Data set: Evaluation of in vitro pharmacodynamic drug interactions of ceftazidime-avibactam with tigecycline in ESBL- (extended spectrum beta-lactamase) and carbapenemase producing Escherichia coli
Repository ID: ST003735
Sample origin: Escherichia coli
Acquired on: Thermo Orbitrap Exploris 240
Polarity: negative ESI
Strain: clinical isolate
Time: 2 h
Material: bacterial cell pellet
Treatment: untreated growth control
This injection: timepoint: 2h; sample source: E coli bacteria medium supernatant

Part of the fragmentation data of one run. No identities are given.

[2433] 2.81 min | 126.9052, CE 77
+++ [above 25% of base peak] | 126.9052
++ [5-25%] | 44.9982

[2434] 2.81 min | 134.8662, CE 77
+++ [above 25% of base peak] | 92.0256
++ [5-25%] | 65.0146; 66.0099; 134.8657

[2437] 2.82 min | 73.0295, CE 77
+++ [above 25% of base peak] | 73.0296

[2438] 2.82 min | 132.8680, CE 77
+++ [above 25% of base peak] | 132.8680
+ [below 5%] | 56.6050; 96.3805; 98.4842

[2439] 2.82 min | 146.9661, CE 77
+++ [above 25% of base peak] | 61.9884
+ [below 5%] | 45.9935

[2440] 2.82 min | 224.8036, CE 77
+++ [above 25% of base peak] | 126.9053; 224.8033
++ [5-25%] | 68.4743; 76.8519; 86.0617; 91.2474; 102.6091
+ [below 5%] | 94.7765

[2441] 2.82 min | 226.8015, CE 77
+++ [above 25% of base peak] | 126.9051; 226.8015
++ [5-25%] | 139.1141

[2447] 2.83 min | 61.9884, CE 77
+++ [above 25% of base peak] | 61.9885
++ [5-25%] | 45.9935

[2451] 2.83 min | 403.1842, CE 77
+++ [above 25% of base peak] | 55.9344; 61.9884; 65.0811; 340.1854; 385.2661

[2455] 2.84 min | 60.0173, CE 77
+++ [above 25% of base peak] | 60.0173
+ [below 5%] | 59.0141

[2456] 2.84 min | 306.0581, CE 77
+++ [above 25% of base peak] | 61.9884
++ [5-25%] | 60.7415; 70.2172; 144.3010; 145.7155; 161.1979

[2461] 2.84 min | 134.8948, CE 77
+++ [above 25% of base peak] | 92.0255
++ [5-25%] | 65.0146; 66.0099; 134.8947

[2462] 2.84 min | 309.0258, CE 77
+++ [above 25% of base peak] | 135.0312
++ [5-25%] | 92.0256; 128.1406; 133.9448

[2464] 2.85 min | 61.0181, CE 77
+++ [above 25% of base peak] | 61.0182

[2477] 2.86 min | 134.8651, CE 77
+++ [above 25% of base peak] | 92.0256; 134.8656
++ [5-25%] | 65.0146; 66.0098

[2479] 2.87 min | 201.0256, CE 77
+++ [above 25% of base peak] | 59.0139
++ [5-25%] | 46.1316; 49.9720; 53.8033; 60.6014; 61.2879; 82.8167

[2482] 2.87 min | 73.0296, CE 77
+++ [above 25% of base peak] | 73.0296
+ [below 5%] | 69.9071

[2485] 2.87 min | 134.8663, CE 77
+++ [above 25% of base peak] | 92.0256; 134.8657
++ [5-25%] | 65.0146; 66.0099

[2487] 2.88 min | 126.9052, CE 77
+++ [above 25% of base peak] | 126.9053
++ [5-25%] | 44.9982; 49.9579; 59.0138

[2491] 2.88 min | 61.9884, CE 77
+++ [above 25% of base peak] | 61.9885
++ [5-25%] | 45.9935

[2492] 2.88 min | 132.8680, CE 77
+++ [above 25% of base peak] | 132.8681
+ [below 5%] | 61.4633

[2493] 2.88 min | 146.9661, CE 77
+++ [above 25% of base peak] | 61.9885
+ [below 5%] | 45.9936

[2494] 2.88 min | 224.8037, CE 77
+++ [above 25% of base peak] | 126.9051; 224.8037
++ [5-25%] | 54.4509; 62.1198; 89.2154
+ [below 5%] | 74.1090

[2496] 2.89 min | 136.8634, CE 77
+++ [above 25% of base peak] | 136.8631
+ [below 5%] | 49.9438; 66.9834; 94.9810; 99.9264; 133.0697

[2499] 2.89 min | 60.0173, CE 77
+++ [above 25% of base peak] | 60.0173

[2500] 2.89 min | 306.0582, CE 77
+++ [above 25% of base peak] | 61.9884
++ [5-25%] | 58.3909; 71.2082; 73.9661; 108.6464; 233.4494

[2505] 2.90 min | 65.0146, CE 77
+++ [above 25% of base peak] | 65.0146
+ [below 5%] | 46.7597

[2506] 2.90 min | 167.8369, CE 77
+++ [above 25% of base peak] | 132.8680
++ [5-25%] | 50.9790; 93.9486; 167.8375

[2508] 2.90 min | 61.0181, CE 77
+++ [above 25% of base peak] | 61.0182

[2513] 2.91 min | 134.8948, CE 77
+++ [above 25% of base peak] | 65.0146; 92.0256; 134.8949
++ [5-25%] | 66.0100
+ [below 5%] | 99.9259

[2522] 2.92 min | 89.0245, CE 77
+++ [above 25% of base peak] | 43.0190; 89.0243
++ [5-25%] | 40.9773

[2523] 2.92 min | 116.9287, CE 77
+++ [above 25% of base peak] | 99.9260; 116.9287
++ [5-25%] | 52.9044

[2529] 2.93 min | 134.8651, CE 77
+++ [above 25% of base peak] | 92.0256; 134.8656
++ [5-25%] | 65.0147
+ [below 5%] | 41.0147; 66.0099; 99.9259; 110.9006

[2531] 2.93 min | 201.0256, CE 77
+++ [above 25% of base peak] | 59.0138
++ [5-25%] | 64.0286; 78.9712; 101.9752

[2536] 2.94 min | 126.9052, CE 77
+++ [above 25% of base peak] | 126.9053
++ [5-25%] | 44.9984; 50.2405; 50.3613; 116.7403

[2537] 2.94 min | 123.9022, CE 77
+++ [above 25% of base peak] | 123.9023
++ [5-25%] | 43.9147; 49.0051; 107.9528; 112.0669

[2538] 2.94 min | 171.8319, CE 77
+++ [above 25% of base peak] | 130.0880; 134.8653; 136.8632
++ [5-25%] | 69.0420

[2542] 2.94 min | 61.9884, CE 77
+++ [above 25% of base peak] | 61.9885
++ [5-25%] | 45.9935

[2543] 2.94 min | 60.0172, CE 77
+++ [above 25% of base peak] | 60.0173

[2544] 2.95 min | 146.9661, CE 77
+++ [above 25% of base peak] | 61.9884
+ [below 5%] | 45.9936

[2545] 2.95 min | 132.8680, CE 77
+++ [above 25% of base peak] | 132.8681
+ [below 5%] | 46.7741; 91.6929; 123.1174; 131.3381

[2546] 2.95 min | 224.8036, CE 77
+++ [above 25% of base peak] | 126.9052; 224.8036
+ [below 5%] | 130.9061; 202.1644

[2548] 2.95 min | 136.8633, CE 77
+++ [above 25% of base peak] | 136.8630
+ [below 5%] | 40.9252; 80.9549

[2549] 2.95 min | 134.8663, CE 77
+++ [above 25% of base peak] | 134.8657
++ [5-25%] | 92.0256
+ [below 5%] | 65.0147; 66.0101; 80.9199; 99.9261

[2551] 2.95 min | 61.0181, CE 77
+++ [above 25% of base peak] | 61.0182

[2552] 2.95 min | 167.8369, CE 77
+++ [above 25% of base peak] | 132.8679
++ [5-25%] | 45.8868; 48.8146; 56.8219; 58.0721; 70.2906; 82.7679; 167.8364
+ [below 5%] | 40.2363

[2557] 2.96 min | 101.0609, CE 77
+++ [above 25% of base peak] | 101.0607
++ [5-25%] | 46.9072

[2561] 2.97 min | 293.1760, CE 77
+++ [above 25% of base peak] | 220.1470; 221.1549; 236.1059
++ [5-25%] | 192.1166; 274.8815
+ [below 5%] | 71.0143; 96.9605

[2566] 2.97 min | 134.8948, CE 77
+++ [above 25% of base peak] | 92.0256; 134.8947
++ [5-25%] | 65.0147; 80.9446; 99.9259
+ [below 5%] | 131.9093

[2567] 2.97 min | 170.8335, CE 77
+++ [above 25% of base peak] | 65.9126; 122.0286; 170.8335

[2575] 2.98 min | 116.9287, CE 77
+++ [above 25% of base peak] | 99.9262; 116.9288
++ [5-25%] | 71.0505
+ [below 5%] | 45.0421

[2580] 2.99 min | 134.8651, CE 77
+++ [above 25% of base peak] | 134.8657
++ [5-25%] | 92.0256; 99.9264
+ [below 5%] | 49.8956; 66.0101

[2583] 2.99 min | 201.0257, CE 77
+++ [above 25% of base peak] | 59.0139
++ [5-25%] | 171.6886; 174.7609; 181.4745

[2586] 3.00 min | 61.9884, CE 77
+++ [above 25% of base peak] | 61.9885
++ [5-25%] | 45.9935

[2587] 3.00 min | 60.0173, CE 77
+++ [above 25% of base peak] | 60.0173

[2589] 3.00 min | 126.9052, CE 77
+++ [above 25% of base peak] | 44.9983; 126.9052
++ [5-25%] | 54.0768; 59.0137

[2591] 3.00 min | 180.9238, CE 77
+++ [above 25% of base peak] | 83.0252
++ [5-25%] | 42.7437; 45.6718; 45.7826; 55.6707; 56.9016; 89.4013; 152.7566; 164.5396; 180.9237

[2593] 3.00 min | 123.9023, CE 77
+++ [above 25% of base peak] | 123.9024
++ [5-25%] | 48.3301; 60.3121; 69.5414; 82.0412

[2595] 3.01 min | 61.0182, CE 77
+++ [above 25% of base peak] | 61.0182

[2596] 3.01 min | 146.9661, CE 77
+++ [above 25% of base peak] | 61.9885
+ [below 5%] | 45.9935

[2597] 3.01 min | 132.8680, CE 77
+++ [above 25% of base peak] | 132.8681
+ [below 5%] | 56.4726; 67.2580; 69.1048; 104.2833

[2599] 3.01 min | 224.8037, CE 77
+++ [above 25% of base peak] | 126.9053; 224.8039
++ [5-25%] | 75.9755; 135.9358

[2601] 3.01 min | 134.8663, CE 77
+++ [above 25% of base peak] | 134.8656
++ [5-25%] | 92.0258
+ [below 5%] | 52.0305; 87.1149; 99.9256; 107.0748

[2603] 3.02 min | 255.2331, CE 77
+++ [above 25% of base peak] | 255.2331
+ [below 5%] | 57.1320

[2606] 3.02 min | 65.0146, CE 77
+++ [above 25% of base peak] | 65.0146
+ [below 5%] | 48.9810

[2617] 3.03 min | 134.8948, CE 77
+++ [above 25% of base peak] | 134.8947
++ [5-25%] | 92.0255; 99.9257; 130.0076
+ [below 5%] | 75.0359; 116.1356

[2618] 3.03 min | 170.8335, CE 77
+++ [above 25% of base peak] | 58.0294; 100.0671; 170.8333

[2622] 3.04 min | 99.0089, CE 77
+++ [above 25% of base peak] | 55.0189; 99.0093

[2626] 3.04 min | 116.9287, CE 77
+++ [above 25% of base peak] | 99.9260; 116.9287
++ [5-25%] | 46.4382; 67.1645; 71.0502
+ [below 5%] | 62.5743; 87.2604

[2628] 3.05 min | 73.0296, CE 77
+++ [above 25% of base peak] | 73.0296
+ [below 5%] | 49.1941

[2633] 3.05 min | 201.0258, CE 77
+++ [above 25% of base peak] | 59.0139
++ [5-25%] | 60.6635; 157.0350

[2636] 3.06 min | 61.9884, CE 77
+++ [above 25% of base peak] | 61.9885
++ [5-25%] | 45.9935

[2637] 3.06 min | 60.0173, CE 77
+++ [above 25% of base peak] | 60.0173

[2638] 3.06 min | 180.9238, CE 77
+++ [above 25% of base peak] | 83.0252
++ [5-25%] | 41.0146; 112.9225; 132.9916

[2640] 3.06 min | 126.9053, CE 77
+++ [above 25% of base peak] | 126.9052
++ [5-25%] | 44.9983; 59.0140

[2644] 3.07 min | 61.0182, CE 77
+++ [above 25% of base peak] | 61.0182

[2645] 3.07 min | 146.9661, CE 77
+++ [above 25% of base peak] | 61.9885
+ [below 5%] | 45.9936

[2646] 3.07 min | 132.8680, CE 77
+++ [above 25% of base peak] | 132.8681
+ [below 5%] | 41.2050; 41.3389; 42.7826; 61.4233

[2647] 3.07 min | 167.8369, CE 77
+++ [above 25% of base peak] | 132.8682
++ [5-25%] | 44.1484; 52.3159; 94.5931; 167.8363

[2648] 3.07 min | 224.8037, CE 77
+++ [above 25% of base peak] | 126.9051; 224.8038
++ [5-25%] | 153.8777; 192.2132

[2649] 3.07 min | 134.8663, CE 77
+++ [above 25% of base peak] | 134.8656
++ [5-25%] | 92.0255
+ [below 5%] | 68.9333; 99.9260

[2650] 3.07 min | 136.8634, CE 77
+++ [above 25% of base peak] | 136.8631
+ [below 5%] | 62.0727; 103.8860; 116.1115

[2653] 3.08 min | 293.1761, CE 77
+++ [above 25% of base peak] | 220.1471; 221.1551; 236.1057
++ [5-25%] | 71.0143; 192.1158
+ [below 5%] | 96.9603; 218.0946; 274.8834

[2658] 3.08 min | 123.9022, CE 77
+++ [above 25% of base peak] | 123.9022
++ [5-25%] | 41.0145; 82.4506

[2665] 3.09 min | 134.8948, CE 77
+++ [above 25% of base peak] | 134.8946
++ [5-25%] | 92.0257; 98.0378; 99.9259
+ [below 5%] | 88.0901

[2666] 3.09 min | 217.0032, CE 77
+++ [above 25% of base peak] | 59.0139; 61.9886
++ [5-25%] | 52.9033; 54.0287

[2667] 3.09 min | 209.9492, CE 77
+++ [above 25% of base peak] | 61.9885
++ [5-25%] | 209.9501
+ [below 5%] | 48.8539; 61.8654; 68.6350; 69.6826; 71.2382; 95.2797

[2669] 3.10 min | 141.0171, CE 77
+++ [above 25% of base peak] | 59.0139

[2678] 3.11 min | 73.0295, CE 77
+++ [above 25% of base peak] | 73.0296
+ [below 5%] | 43.8756

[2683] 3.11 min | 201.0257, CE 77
+++ [above 25% of base peak] | 59.0140
++ [5-25%] | 46.5244; 47.6989; 50.5493; 57.1581; 88.7286; 131.3352; 159.3531

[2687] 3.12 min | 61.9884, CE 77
+++ [above 25% of base peak] | 61.9884
++ [5-25%] | 45.9935
